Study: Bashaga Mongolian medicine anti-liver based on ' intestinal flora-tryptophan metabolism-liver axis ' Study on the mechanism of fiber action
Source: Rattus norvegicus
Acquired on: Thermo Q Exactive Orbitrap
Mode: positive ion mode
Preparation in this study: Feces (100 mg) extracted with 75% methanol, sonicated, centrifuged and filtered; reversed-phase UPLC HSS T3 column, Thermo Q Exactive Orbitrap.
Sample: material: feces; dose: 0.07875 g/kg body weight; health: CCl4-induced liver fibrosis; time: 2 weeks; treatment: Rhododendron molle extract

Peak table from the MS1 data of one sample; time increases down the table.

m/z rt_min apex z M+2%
157.1224 9.09 1.3e6 - -
303.1807 9.09 1.2e6 - -
286.2741 9.09 9.6e5 - -
436.3397 9.09 8.3e5 - -
854.5820 9.09 8.1e5 - -
412.3658 9.09 7.3e5 - -
200.2277 9.09 7.0e5 - -
393.3145 9.09 6.0e5 - -
326.2691 9.09 5.6e5 - -
255.2319 9.09 4.9e5 - -
316.2847 9.09 3.7e5 - -
237.2214 9.09 3.7e5 - -
486.3679 9.09 3.1e5 - -
108.5180 9.09 2.7e5 - -
311.1850 9.09 2.3e5 - -
306.2792 9.09 2.1e5 - -
199.1694 9.12 2.2e6 - -
476.3461 9.12 2.0e6 - -
171.1381 9.12 1.7e6 - -
139.1118 9.12 1.2e6 - -
403.7476 9.12 1.1e6 - -
125.0963 9.12 8.5e5 - -
380.2473 9.12 7.6e5 - -
647.4496 9.12 7.0e5 - -
584.3981 9.12 5.8e5 - -
231.2109 9.12 5.2e5 - -
267.2681 9.12 5.1e5 - -
649.4643 9.12 4.9e5 - -
529.3502 9.12 3.8e5 - -
645.4317 9.12 3.3e5 - -
679.4765 9.12 3.3e5 - -
736.4832 9.12 3.0e5 - -
505.3503 9.12 3.0e5 - -
215.9834 9.12 2.3e5 - -
827.4653 9.12 2.2e5 - -
511.3398 9.12 2.1e5 - -
323.2733 9.16 2.6e6 - -
249.1849 9.16 1.4e6 - -
515.2783 9.16 1.3e6 - -
263.2006 9.16 1.2e6 - -
195.1382 9.16 9.7e5 - -
430.3219 9.16 9.7e5 - -
457.3309 9.16 9.0e5 - -
223.1693 9.16 8.6e5 - -
149.0962 9.16 8.4e5 - -
810.5569 9.16 8.2e5 - -
245.2264 9.16 8.1e5 - -
513.3553 9.16 7.1e5 - -
205.1588 9.16 6.9e5 - -
228.2324 9.16 6.8e5 - -
503.3346 9.16 5.5e5 - -
367.3359 9.16 5.0e5 - -
303.2318 9.16 4.5e5 - -
221.1537 9.16 3.8e5 - -
447.2903 9.16 3.5e5 2 -
191.1434 9.16 3.3e5 - -
181.1224 9.16 3.3e5 - -
230.1400 9.16 1.9e5 - -
443.3158 9.19 2.3e6 1 -
423.3258 9.19 2.1e6 1 -
328.3032 9.19 2.0e6 1 23
648.4308 9.19 1.1e6 - -
285.2424 9.19 1.1e6 - -
766.5306 9.19 5.7e5 - -
447.3469 9.19 4.8e5 - -
805.4837 9.19 4.0e5 1 -
453.2979 9.19 3.6e5 - -
419.3519 9.19 3.4e5 - -
251.2006 9.19 2.5e5 - -
470.2755 9.19 2.0e5 - -
403.2459 9.23 2.3e6 1 -
604.4056 9.23 1.2e6 - -
393.3149 9.23 1.2e6 1 -
420.3084 9.23 1.0e6 - -
397.3103 9.23 8.3e5 - -
644.4575 9.23 7.8e5 - -
293.2110 9.23 5.8e5 - -
722.5045 9.23 5.5e5 - -
832.5253 9.23 4.3e5 - -
417.2435 9.23 3.3e5 - -
455.3133 9.27 2.0e6 1 -
353.2676 9.27 1.3e6 - -
600.4311 9.27 1.3e6 - -
450.3583 9.27 9.1e5 1 -
560.3796 9.27 8.8e5 - -
524.3711 9.27 8.0e5 - -
307.2268 9.27 5.5e5 - -
136.0217 9.27 2.3e5 - -
132.0809 9.27 2.2e5 - -
405.3515 9.27 2.2e5 - -
448.3416 9.30 2.6e6 - -
118.0654 9.30 2.5e6 - -
139.1118 9.30 2.5e6 - -
427.3207 9.30 2.2e6 1 -
143.1068 9.30 2.0e6 - -
396.2042 9.30 2.0e6 - -
121.1015 9.30 1.7e6 - -
223.2055 9.30 1.6e6 - -
639.4861 9.30 1.6e6 - -
241.2161 9.30 1.4e6 - -
125.0963 9.30 1.4e6 - -
129.0912 9.30 1.3e6 - -
205.1951 9.30 1.2e6 - -
541.3344 9.30 1.1e6 - -
372.2897 9.30 1.1e6 - -
437.2215 9.30 1.0e6 - -
199.2058 9.30 1.0e6 - -
412.4147 9.30 9.7e5 - -
123.1171 9.30 8.5e5 - -
109.1016 9.30 8.0e5 - -
481.2923 9.30 7.5e5 - -
515.3710 9.30 7.2e5 - -
151.1482 9.30 7.2e5 - -
111.0808 9.30 7.0e5 - -
115.0756 9.30 7.0e5 - -
498.1450 9.30 6.9e5 - -
137.1326 9.30 6.6e5 - -
394.2713 9.30 6.1e5 - -
165.1639 9.30 5.7e5 - -
107.0860 9.30 4.9e5 - -
327.2514 9.30 4.7e5 - -
300.2533 9.30 4.3e5 - -
395.2227 9.30 4.2e5 - -
833.4784 9.30 3.8e5 - -
491.3734 9.30 3.5e5 - -
211.1405 9.30 2.8e5 - -
111.1172 9.30 2.6e5 - -
441.2989 9.30 2.0e5 - -
455.3518 9.34 1.6e6 1 -
556.4055 9.34 1.4e6 - -
415.3573 9.34 1.4e6 1 -
411.3256 9.34 1.1e6 - -
504.3771 9.34 9.5e5 - -
634.4517 9.34 6.2e5 - -
349.2735 9.34 5.2e5 - -
586.4171 9.34 3.4e5 - -
349.2348 9.34 2.9e5 - -
142.9837 9.34 2.3e5 - -
409.3099 9.34 1.9e5 - -
443.3520 9.37 2.6e6 1 -
405.2995 9.37 9.5e5 - -
486.3629 9.37 5.5e5 - -
473.3623 9.37 5.4e5 - -
590.4259 9.37 4.5e5 - -
417.2999 9.37 4.0e5 - -
435.3467 9.37 2.4e5 - -
189.1638 9.41 1.8e6 - -
371.2405 9.41 1.7e6 - -
203.1431 9.41 1.6e6 - -
203.1795 9.41 1.6e6 - -
331.2628 9.41 1.6e6 - -
497.3603 9.41 1.5e6 - -
313.2524 9.41 1.5e6 - -
175.1483 9.41 1.4e6 - -
219.1744 9.41 1.4e6 - -
259.2056 9.41 1.4e6 - -
457.3294 9.41 1.3e6 - -
327.2681 9.41 1.1e6 - -
457.2925 9.41 1.1e6 - -
231.1744 9.41 1.0e6 - -
531.3659 9.41 8.1e5 1 -
207.1745 9.41 8.1e5 - -
215.1795 9.41 7.9e5 - -
159.1170 9.41 7.4e5 - -
133.1013 9.41 7.3e5 - -
173.1326 9.41 6.7e5 - -
201.1638 9.41 6.5e5 - -
553.4079 9.41 6.3e5 - -
339.2681 9.41 6.2e5 - -
510.4523 9.41 5.9e5 - -
271.2055 9.41 5.1e5 - -
515.3345 9.41 4.4e5 - -
546.4006 9.41 4.2e5 - -
174.9568 9.41 3.8e5 - -
131.0857 9.41 3.7e5 - -
167.0130 9.41 2.8e5 - -
343.2955 9.41 2.3e5 - -
245.1901 9.44 2.3e6 - -
512.3793 9.44 2.2e6 - -
347.2944 9.44 2.1e6 1 -
385.3100 9.44 1.8e6 - -
490.3612 9.44 1.3e6 - -
217.1952 9.44 1.2e6 - -
375.2892 9.44 9.7e5 - -
468.3822 9.44 9.6e5 - -
437.3026 9.44 9.3e5 - -
499.3765 9.44 8.6e5 - -
409.3826 9.44 7.9e5 - -
205.1588 9.44 7.4e5 - -
551.3951 9.44 5.1e5 2 -
233.1899 9.44 5.0e5 - -
465.2978 9.44 4.7e5 - -
228.2323 9.44 4.0e5 - -
263.2005 9.44 3.7e5 - -
484.4726 9.44 3.6e5 - -
559.3966 9.44 2.9e5 - -
247.2057 9.44 2.6e5 - -
675.5158 9.44 2.3e5 - -
365.2687 9.48 2.3e6 - -
412.2580 9.48 9.4e5 - -
295.2631 9.48 8.6e5 - -
165.0912 9.48 8.4e5 - -
529.3823 9.48 8.1e5 2 -
413.3779 9.48 4.6e5 - -
354.3186 9.48 4.6e5 - -
863.5250 9.48 3.5e5 - -
373.2734 9.48 3.5e5 - -
433.2703 9.48 2.8e5 - -
413.2670 9.48 2.8e5 - -
468.3533 9.51 2.2e6 1 -
507.3689 9.51 1.1e6 2 -
492.3775 9.51 7.6e5 - -
359.2017 9.51 6.8e5 2 -
485.3570 9.55 1.7e6 2 -
310.2739 9.55 1.5e6 - -
487.8337 9.55 6.1e5 - -
112.5199 9.55 6.0e5 - -
347.2191 9.55 5.7e5 - -
593.3323 9.55 5.2e5 - -
396.4196 9.55 2.9e5 - -
430.3763 9.55 2.6e5 - -
527.4024 9.55 2.4e5 - -
272.2584 9.55 2.1e5 - -
309.2423 9.58 2.5e6 - -
144.9822 9.58 2.4e6 - -
463.3423 9.58 2.4e6 2 -
277.2161 9.58 2.1e6 1 -
432.2669 9.58 1.8e6 2 -
446.3269 9.58 1.5e6 - -
465.8207 9.58 7.8e5 2 -
454.8297 9.58 5.6e5 - -
297.2788 9.58 5.6e5 - -
519.4048 9.58 3.8e5 - -
499.3239 9.58 2.9e5 - -
305.2473 9.58 2.4e5 - -
182.0179 9.58 1.9e5 - -
412.3420 9.62 2.1e6 1 -
235.2421 9.62 1.8e6 - -
399.3257 9.62 1.7e6 1 -
141.1274 9.62 1.6e6 - -
193.1588 9.62 1.6e6 - -
434.3238 9.62 1.4e6 - -
394.2036 9.62 1.4e6 - -
179.1431 9.62 1.4e6 - -
161.1325 9.62 1.2e6 - -
429.2823 9.62 1.1e6 - -
165.1275 9.62 1.1e6 - -
147.1169 9.62 1.1e6 - -
111.1172 9.62 1.0e6 - -
207.1745 9.62 1.0e6 - -
123.1171 9.62 9.7e5 - -
457.3674 9.62 7.8e5 - -
211.1693 9.62 7.1e5 - -
199.1693 9.62 6.4e5 - -
498.3635 9.62 6.4e5 - -
151.1118 9.62 6.3e5 - -
165.1638 9.62 5.4e5 - -
119.0858 9.62 5.2e5 - -
137.1326 9.62 5.1e5 - -
432.8159 9.62 4.9e5 - -
137.0961 9.62 3.2e5 - -
389.2481 9.62 2.5e5 - -
327.2892 9.62 2.4e5 - -
453.3358 9.65 1.1e6 - -
864.6243 9.65 8.9e5 - -
443.8072 9.65 8.9e5 2 -
546.3525 9.65 8.9e5 1 -
441.8312 9.65 8.3e5 - -
471.3465 9.65 5.8e5 - -
363.2890 9.65 4.6e5 - -
368.4490 9.65 2.7e5 - -
451.3027 9.65 2.5e5 - -
100.0129 9.65 2.3e5 - -
380.3005 9.69 2.2e6 - -
273.2212 9.69 2.0e6 1 -
820.5986 9.69 1.5e6 1 -
344.3158 9.69 1.1e6 - -
255.2106 9.69 1.1e6 1 -
385.2559 9.69 1.0e6 - -
417.3363 9.69 1.0e6 - -
291.2317 9.69 1.0e6 - -
200.2277 9.69 8.4e5 - -
421.7944 9.69 7.1e5 - -
419.3150 9.69 6.4e5 - -
255.0838 9.69 5.6e5 - -
130.1541 9.69 3.1e5 - -
410.3864 9.69 2.8e5 - -
341.3051 9.69 2.5e5 - -
306.1911 9.69 2.4e5 - -
891.5203 9.69 2.1e5 - -
441.2988 9.69 1.9e5 - -
388.7241 9.73 8.0e5 - -
429.3732 9.73 8.0e5 - -
781.5288 9.73 6.2e5 - -
775.4370 9.73 4.7e5 - -
501.3388 9.73 3.3e5 - -
471.3096 9.73 3.3e5 - -
383.3307 9.76 1.3e6 1 -
504.3772 9.76 1.3e6 - -
203.1796 9.76 1.1e6 - -
482.3955 9.76 9.5e5 - -
352.2845 9.76 5.8e5 - -
355.2818 9.76 3.9e5 - -
354.3001 9.80 2.4e6 - -
732.5460 9.80 2.4e6 1 -
405.3515 9.80 1.5e6 - -
420.3101 9.80 1.5e6 - -
466.3296 9.80 1.5e6 1 -
217.1952 9.80 1.4e6 - -
219.1743 9.80 1.1e6 - -
336.2742 9.80 1.0e6 - -
221.1900 9.80 8.9e5 - -
341.2298 9.80 7.7e5 - -
247.2056 9.80 7.6e5 - -
233.1899 9.80 6.7e5 - -
365.3202 9.80 6.5e5 - -
215.1795 9.80 6.3e5 - -
737.5015 9.80 6.3e5 1 -
201.1638 9.80 5.1e5 - -
229.1950 9.80 4.7e5 - -
358.2949 9.80 3.8e5 - -
257.2264 9.80 2.7e5 - -
311.1262 9.80 1.9e5 - -
525.3398 9.83 2.2e6 1 -
388.2223 9.83 1.8e6 1 -
501.3555 9.83 1.5e6 - -
406.3316 9.83 1.4e6 - -
373.3102 9.83 1.3e6 - -
340.2845 9.83 6.7e5 - -
693.4751 9.83 6.5e5 - -
328.2845 9.83 6.3e5 - -
461.3622 9.83 5.9e5 - -
381.3515 9.83 4.9e5 - -
520.3843 9.83 4.0e5 - -
395.3672 9.83 3.4e5 - -
444.3551 9.83 2.6e5 - -
570.8328 9.83 2.3e5 - -
409.2716 9.83 2.2e5 - -
314.3052 9.87 2.2e6 - -
451.3182 9.87 1.4e6 1 -
397.3101 9.87 1.1e6 1 -
438.3657 9.87 1.0e6 - -
419.3518 9.87 1.0e6 - -
481.3287 9.87 9.7e5 1 -
649.4491 9.87 9.0e5 - -
702.4987 9.87 6.4e5 - -
542.5143 9.87 6.3e5 1 -
397.3432 9.87 5.5e5 - -
261.2213 9.87 2.6e5 - -
483.3765 9.87 2.3e5 - -
485.3468 9.87 2.3e5 - -
776.4399 9.87 2.2e5 - -
131.1651 9.87 1.9e5 - -
428.4462 9.90 2.5e6 1 -
280.2634 9.90 2.3e6 - -
490.3617 9.90 2.2e6 - -
293.2474 9.90 1.9e6 1 -
468.3781 9.90 8.8e5 - -
391.3206 9.94 2.5e6 1 -
269.2838 9.94 2.2e6 - -
423.2892 9.94 2.0e6 - -
605.4230 9.94 1.0e6 - -
658.4730 9.94 9.9e5 - -
307.2631 9.94 9.7e5 - -
417.3363 9.94 7.6e5 - -
461.7894 9.94 7.4e5 2 -
354.4094 9.94 4.2e5 - -
310.3102 9.94 3.4e5 - -
512.5037 9.98 1.7e6 - -
614.4468 9.98 1.1e6 - -
393.3511 9.98 1.1e6 - -
561.3970 9.98 9.7e5 - -
369.3152 9.98 9.0e5 - -
110.5221 9.98 4.2e5 - -
241.1798 9.98 3.0e5 - -
314.2689 10.01 1.1e6 - -
517.3712 10.01 1.1e6 - -
389.3051 10.01 7.7e5 - -
387.2891 10.01 7.4e5 - -
359.3058 10.01 6.3e5 - -
379.2844 10.05 2.2e6 - -
425.3415 10.05 1.8e6 - -
591.3658 10.05 1.6e6 - -
569.3838 10.05 1.5e6 1 -
441.2978 10.05 1.5e6 - -
401.3417 10.05 9.7e5 - -
495.3082 10.05 9.3e5 - -
550.3871 10.05 9.2e5 - -
451.3628 10.05 7.1e5 - -
495.3892 10.05 4.8e5 - -
400.3291 10.05 3.4e5 - -
395.3041 10.05 2.6e5 - -
473.3451 10.08 2.4e6 1 -
570.4202 10.08 1.9e6 - -
439.3206 10.08 1.7e6 1 -
497.3386 10.08 1.5e6 - -
407.3370 10.08 1.4e6 - -
303.2319 10.08 1.4e6 - -
461.2878 10.08 1.2e6 1 -
475.3564 10.08 1.1e6 - -
